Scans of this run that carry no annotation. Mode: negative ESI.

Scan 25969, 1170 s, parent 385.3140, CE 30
peaks = {59.0139: 81, 87.0091: 38, 91.0223: 33, 101.8904: 31, 113.0600: 35, 125.8851: 30, 236.7499: 34, 369.2831: 100}

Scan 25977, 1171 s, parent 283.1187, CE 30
peaks = {201.0249: 100}

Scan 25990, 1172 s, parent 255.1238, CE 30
peaks = {173.0452: 100}

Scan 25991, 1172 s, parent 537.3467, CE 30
peaks = {59.0139: 94, 450.3339: 42, 477.3247: 100, 512.7922: 39}

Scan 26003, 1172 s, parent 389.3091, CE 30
peaks = {59.0139: 100, 369.2828: 3}

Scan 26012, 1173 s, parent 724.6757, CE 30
peaks = {269.2489: 27, 281.2487: 27, 365.3805: 27, 366.3822: 36, 411.3847: 82, 412.3878: 100, 454.4260: 43, 455.4303: 73, 466.4263: 24, 467.4301: 59}

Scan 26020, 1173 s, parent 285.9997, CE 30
peaks = {59.0138: 100, 189.2288: 15, 201.9802: 20, 214.1790: 14}

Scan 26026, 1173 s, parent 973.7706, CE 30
peaks = {107.7989: 79, 118.4275: 75, 124.3877: 68, 125.8356: 75, 170.3810: 100, 311.9795: 88}

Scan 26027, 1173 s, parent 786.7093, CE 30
peaks = {118.0415: 12, 261.8879: 13, 299.3051: 16, 726.6862: 36, 727.6871: 100}

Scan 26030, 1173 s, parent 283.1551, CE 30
peaks = {201.0249: 100}

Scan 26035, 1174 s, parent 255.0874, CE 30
peaks = {173.0457: 100}

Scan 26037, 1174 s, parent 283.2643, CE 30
peaks = {201.0254: 1, 283.2643: 100}

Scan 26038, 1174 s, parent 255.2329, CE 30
peaks = {172.9584: 1, 255.2327: 100}

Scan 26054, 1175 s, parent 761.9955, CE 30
peaks = {152.9958: 26, 279.2325: 42, 280.2366: 9, 281.2482: 22, 303.2332: 55, 304.2366: 14, 305.2485: 100, 306.2521: 15, 439.2255: 9, 725.6874: 11}

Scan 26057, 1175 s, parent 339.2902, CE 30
peaks = {56.1374: 11, 59.0139: 12, 60.7131: 11, 144.5426: 11, 191.7203: 12, 222.3384: 11, 307.6172: 12, 319.9990: 12, 339.2882: 100}

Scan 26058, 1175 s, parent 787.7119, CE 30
peaks = {141.8892: 36, 244.8530: 31, 355.2523: 34, 403.8124: 38, 438.3189: 31, 545.3558: 35, 547.6579: 35, 727.6926: 100}

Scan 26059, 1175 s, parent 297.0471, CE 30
peaks = {59.0141: 67, 78.8758: 57, 121.0297: 76, 196.9508: 58, 297.0501: 100}

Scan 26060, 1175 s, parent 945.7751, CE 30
peaks = {108.1910: 100, 125.6682: 80, 126.3645: 74, 146.8450: 70, 611.6122: 91}

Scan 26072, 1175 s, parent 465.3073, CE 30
peaks = {59.0139: 100, 310.9578: 6, 405.2872: 41, 407.7383: 6}

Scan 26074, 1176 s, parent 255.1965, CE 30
peaks = {173.0457: 13, 255.1989: 100}

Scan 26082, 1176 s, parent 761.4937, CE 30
peaks = {152.9962: 29, 279.2336: 31, 281.2501: 29, 303.2333: 62, 304.2382: 9, 305.2486: 100, 306.2514: 9, 441.2437: 6, 529.5769: 7, 725.6917: 8}

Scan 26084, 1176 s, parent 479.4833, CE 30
peaks = {59.0136: 14, 61.9883: 17, 80.9977: 13, 479.4868: 100}

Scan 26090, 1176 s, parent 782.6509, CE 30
peaks = {200.2217: 24, 324.2554: 100, 357.1165: 19, 598.7141: 21}

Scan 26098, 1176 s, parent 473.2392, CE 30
peaks = {59.0138: 100, 87.0085: 29, 404.4863: 19}

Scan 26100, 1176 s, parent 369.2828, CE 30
peaks = {59.0138: 17, 97.0659: 12, 99.0092: 14, 238.1774: 10, 369.2835: 100}

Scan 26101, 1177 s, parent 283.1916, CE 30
peaks = {83.0502: 100, 201.0264: 100}

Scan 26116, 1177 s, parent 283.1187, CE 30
peaks = {201.0252: 100}

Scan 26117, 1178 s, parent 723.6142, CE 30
peaks = {168.8791: 17, 420.4225: 33, 662.6417: 18, 663.6484: 78, 664.6577: 100, 687.4886: 18, 707.2943: 21}

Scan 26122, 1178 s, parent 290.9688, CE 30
peaks = {59.0138: 9, 60.0172: 5, 61.9883: 100, 235.9035: 5}

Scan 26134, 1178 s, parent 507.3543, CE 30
peaks = {56.2902: 28, 59.0138: 100, 61.9882: 56, 62.1185: 37, 62.8180: 34, 106.7396: 35}

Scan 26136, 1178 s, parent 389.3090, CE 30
peaks = {59.0140: 100, 369.2836: 3}

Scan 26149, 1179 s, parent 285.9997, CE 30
peaks = {59.0137: 100, 111.0257: 20, 176.0808: 17, 260.7290: 21, 267.1985: 20}

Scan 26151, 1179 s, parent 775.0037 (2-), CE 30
peaks = {152.9957: 13, 303.2336: 32, 304.2378: 6, 305.2032: 3, 305.2485: 100, 306.2515: 21, 439.2280: 6, 441.2415: 8, 442.2441: 4, 715.5890: 16}

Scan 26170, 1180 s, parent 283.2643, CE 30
peaks = {283.1983: 1, 283.2643: 100, 283.3302: 1, 283.3467: 1}

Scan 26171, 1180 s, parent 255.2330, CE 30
peaks = {255.1630: 1, 255.1995: 5, 255.2328: 100}

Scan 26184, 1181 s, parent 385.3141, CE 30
peaks = {59.0140: 76, 61.6193: 32, 133.2368: 38, 182.6629: 30, 236.8667: 30, 325.6120: 35, 369.2830: 100}

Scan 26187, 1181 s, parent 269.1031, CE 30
peaks = {142.1520: 68, 143.0719: 100}

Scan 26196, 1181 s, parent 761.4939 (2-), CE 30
peaks = {152.9957: 25, 218.1869: 11, 220.1091: 11, 279.2350: 27, 280.2376: 13, 281.2510: 23, 303.2328: 68, 305.2472: 100, 514.1202: 13, 843.0729: 14}

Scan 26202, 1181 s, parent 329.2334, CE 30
peaks = {59.0140: 100, 87.0091: 35, 143.0714: 39, 171.9588: 25}

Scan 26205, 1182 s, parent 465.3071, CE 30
peaks = {53.5019: 6, 55.4143: 6, 59.0138: 100, 133.2912: 6, 371.7863: 6, 405.2867: 43}

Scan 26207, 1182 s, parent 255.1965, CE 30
peaks = {173.0457: 12, 255.1989: 100}

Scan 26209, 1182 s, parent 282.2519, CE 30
peaks = {50.9156: 6, 125.8883: 6, 163.1615: 7, 207.7715: 7, 282.2523: 100}

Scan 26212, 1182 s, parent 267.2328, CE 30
peaks = {267.1257: 6, 267.2334: 100, 267.2696: 5}

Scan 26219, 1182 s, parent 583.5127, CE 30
peaks = {155.1318: 98, 178.5014: 76, 225.3783: 79, 350.2125: 79, 533.9354: 100}

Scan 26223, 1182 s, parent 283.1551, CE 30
peaks = {283.1984: 1, 283.2643: 100, 283.3468: 1}

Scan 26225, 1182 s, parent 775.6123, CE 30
peaks = {152.9960: 16, 227.1961: 6, 240.0918: 6, 303.2350: 31, 304.2364: 12, 305.2487: 100, 305.2887: 8, 306.2530: 34, 715.5959: 57, 716.5919: 13}

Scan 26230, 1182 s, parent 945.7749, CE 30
peaks = {118.4060: 91, 120.8604: 95, 137.2128: 88, 198.6602: 81, 313.3936: 88, 810.9013: 100}

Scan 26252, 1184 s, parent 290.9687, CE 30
peaks = {59.0139: 22, 61.9883: 100, 78.4086: 7, 105.1972: 7, 213.6467: 7, 272.0823: 7}

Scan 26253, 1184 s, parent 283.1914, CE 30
peaks = {283.1975: 1, 283.2643: 100, 283.3468: 1}

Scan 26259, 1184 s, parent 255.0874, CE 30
peaks = {255.1628: 1, 255.1991: 6, 255.2329: 100}

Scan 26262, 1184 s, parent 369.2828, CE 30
peaks = {59.0142: 21, 99.0087: 12, 141.0178: 11, 310.8061: 11, 369.2837: 100}

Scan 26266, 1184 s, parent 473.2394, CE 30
peaks = {59.0140: 100, 62.0798: 29, 75.0970: 28, 87.0089: 39, 249.0784: 28}

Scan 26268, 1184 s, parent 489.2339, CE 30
peaks = {59.0138: 100, 129.9897: 65}

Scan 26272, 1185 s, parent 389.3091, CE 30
peaks = {59.0139: 100, 369.2834: 2}

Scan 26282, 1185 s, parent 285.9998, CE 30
peaks = {59.0140: 100, 118.1328: 17, 125.9562: 18}

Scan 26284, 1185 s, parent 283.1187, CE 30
peaks = {282.2521: 1, 283.2643: 100}

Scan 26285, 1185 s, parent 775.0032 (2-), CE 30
peaks = {152.9966: 15, 303.2340: 29, 304.2368: 8, 305.2484: 100, 306.2538: 18, 307.2603: 5, 439.2278: 5, 441.2439: 8, 442.2440: 6, 715.5896: 40}

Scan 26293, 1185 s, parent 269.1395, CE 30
peaks = {259.7151: 100}

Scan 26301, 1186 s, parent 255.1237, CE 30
peaks = {255.1228: 1, 255.1622: 1, 255.1996: 5, 255.2328: 100}

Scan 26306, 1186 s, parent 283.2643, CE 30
peaks = {283.1979: 1, 283.2643: 100, 283.3300: 1, 283.3464: 1}

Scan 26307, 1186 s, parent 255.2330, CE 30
peaks = {173.0451: 1, 255.2328: 100}

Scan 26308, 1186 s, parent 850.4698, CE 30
peaks = {134.0092: 100, 134.9200: 87, 436.4313: 85, 814.4956: 87}

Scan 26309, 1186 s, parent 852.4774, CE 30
peaks = {134.2714: 84, 154.5646: 86, 191.2560: 85, 476.3998: 100}

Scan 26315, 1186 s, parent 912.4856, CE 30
peaks = {121.0294: 100}

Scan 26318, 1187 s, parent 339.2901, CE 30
peaks = {58.4031: 13, 93.2873: 12, 170.4600: 12, 339.2877: 100}

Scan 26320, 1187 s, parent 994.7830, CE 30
peaks = {267.2325: 47, 267.2650: 4, 279.2332: 25, 280.2383: 7, 281.2488: 100, 282.2527: 7, 295.2652: 10, 307.2655: 12, 405.2764: 5, 707.3522: 4}

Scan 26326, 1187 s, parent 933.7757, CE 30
peaks = {187.9293: 100, 199.9523: 90, 201.1971: 84, 440.3413: 91, 444.8466: 97}

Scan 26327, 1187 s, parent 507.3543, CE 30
peaks = {59.0139: 100, 158.0907: 26, 182.8628: 28}

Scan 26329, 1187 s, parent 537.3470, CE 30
peaks = {59.0139: 100, 61.9881: 32, 76.5776: 26, 477.3242: 41}

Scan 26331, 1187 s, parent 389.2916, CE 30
peaks = {59.0138: 100}

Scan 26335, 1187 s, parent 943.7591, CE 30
peaks = {110.4795: 76, 203.7788: 85, 330.4352: 84, 425.6818: 92, 733.1346: 100}

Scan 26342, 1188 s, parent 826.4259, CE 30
peaks = {154.9788: 100, 251.9794: 86, 492.4369: 90, 603.5726: 90, 613.1990: 91, 653.7253: 90}

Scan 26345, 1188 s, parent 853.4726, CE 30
peaks = {94.6534: 72, 99.9409: 84, 116.8687: 100, 373.7746: 85}

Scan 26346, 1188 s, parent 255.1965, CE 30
peaks = {255.1997: 5, 255.2328: 100}

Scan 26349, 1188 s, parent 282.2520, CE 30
peaks = {52.7196: 7, 53.7190: 6, 79.5230: 7, 79.8486: 6, 201.0262: 8, 261.3153: 7, 282.2520: 100}

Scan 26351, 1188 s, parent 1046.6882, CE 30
peaks = {255.1988: 5, 255.2329: 100, 256.2365: 6, 280.0838: 2, 281.2506: 3, 301.2195: 3, 343.8099: 2, 543.5095: 3}

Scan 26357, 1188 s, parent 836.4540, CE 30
peaks = {91.8852: 88, 92.2332: 84, 134.8755: 80, 306.5363: 92, 692.4373: 100}

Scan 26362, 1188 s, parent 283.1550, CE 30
peaks = {283.1985: 1, 283.2643: 100, 283.3467: 1}

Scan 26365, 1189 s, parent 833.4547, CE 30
peaks = {146.6674: 100, 252.3345: 91, 725.4238: 89}

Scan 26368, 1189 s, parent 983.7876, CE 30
peaks = {241.2184: 8, 255.2332: 33, 256.2379: 12, 267.2330: 81, 268.2365: 35, 269.2476: 29, 270.2535: 10, 281.2485: 100, 282.2524: 39, 983.7868: 62}

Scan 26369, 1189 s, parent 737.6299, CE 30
peaks = {128.8476: 25, 314.8689: 31, 337.8856: 30, 569.3853: 30, 677.6658: 100}

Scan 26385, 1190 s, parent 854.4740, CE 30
peaks = {334.0716: 75, 450.1428: 70, 467.6743: 100, 469.4671: 75}

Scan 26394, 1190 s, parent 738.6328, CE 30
peaks = {202.1516: 63, 301.2216: 61, 379.3923: 86, 425.3986: 84, 468.4454: 59, 678.6595: 100}

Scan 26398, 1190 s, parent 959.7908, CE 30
peaks = {100.1068: 100, 399.4201: 91}

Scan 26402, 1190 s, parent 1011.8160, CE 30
peaks = {152.9954: 8, 267.2332: 13, 269.2469: 9, 281.2484: 100, 281.2852: 8, 282.2523: 61, 283.2630: 26, 292.0514: 6, 295.2643: 18, 1011.8173: 81}

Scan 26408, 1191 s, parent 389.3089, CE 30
peaks = {59.0139: 100, 369.2829: 2}

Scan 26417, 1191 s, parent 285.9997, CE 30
peaks = {59.0138: 100, 139.1232: 13, 215.1392: 18, 249.1542: 17}

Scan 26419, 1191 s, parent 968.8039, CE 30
peaks = {146.9043: 12, 267.2330: 47, 281.2479: 73, 355.2210: 11, 525.1435: 12, 894.4146: 12, 968.8124: 100}

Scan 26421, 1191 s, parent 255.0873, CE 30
peaks = {87.0089: 100}

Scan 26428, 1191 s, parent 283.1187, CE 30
peaks = {282.2521: 1, 283.1984: 1, 283.2643: 100}

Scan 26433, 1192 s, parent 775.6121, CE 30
peaks = {94.0173: 15, 127.9132: 20, 134.8296: 16, 305.2489: 26, 389.2544: 33, 716.5956: 100, 717.5955: 36}

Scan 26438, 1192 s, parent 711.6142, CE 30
peaks = {178.0253: 81, 191.9575: 71, 253.8864: 83, 333.2863: 81, 359.0367: 85, 651.6150: 100}

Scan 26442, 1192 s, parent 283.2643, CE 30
peaks = {283.1977: 1, 283.2643: 100, 283.3467: 1}

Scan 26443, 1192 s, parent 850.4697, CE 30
peaks = {128.0991: 98, 229.8294: 96, 237.9341: 83, 414.2103: 100}

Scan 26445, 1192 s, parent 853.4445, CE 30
peaks = {246.6764: 74, 465.2523: 100, 471.0340: 79}

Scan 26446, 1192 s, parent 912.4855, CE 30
peaks = {103.8889: 7, 113.9478: 8, 121.0293: 100, 173.2233: 8, 237.0046: 8, 246.9787: 7, 512.2478: 8}

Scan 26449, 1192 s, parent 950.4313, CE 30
peaks = {100.9335: 100, 158.9758: 37, 221.6656: 22, 402.3591: 26}

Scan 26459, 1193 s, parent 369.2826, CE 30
peaks = {59.0140: 13, 99.0089: 19, 151.0248: 11, 342.2396: 12, 369.2838: 100}

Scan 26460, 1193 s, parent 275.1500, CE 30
peaks = {59.0138: 67, 251.9612: 52, 257.1806: 47, 275.1517: 100}

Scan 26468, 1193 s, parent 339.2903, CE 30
peaks = {59.0140: 13, 112.9856: 15, 339.2873: 100}

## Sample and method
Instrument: Thermo Orbitrap ID-X Tribrid
Method: negative mode lipidomics, C18
Run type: pooled QC
This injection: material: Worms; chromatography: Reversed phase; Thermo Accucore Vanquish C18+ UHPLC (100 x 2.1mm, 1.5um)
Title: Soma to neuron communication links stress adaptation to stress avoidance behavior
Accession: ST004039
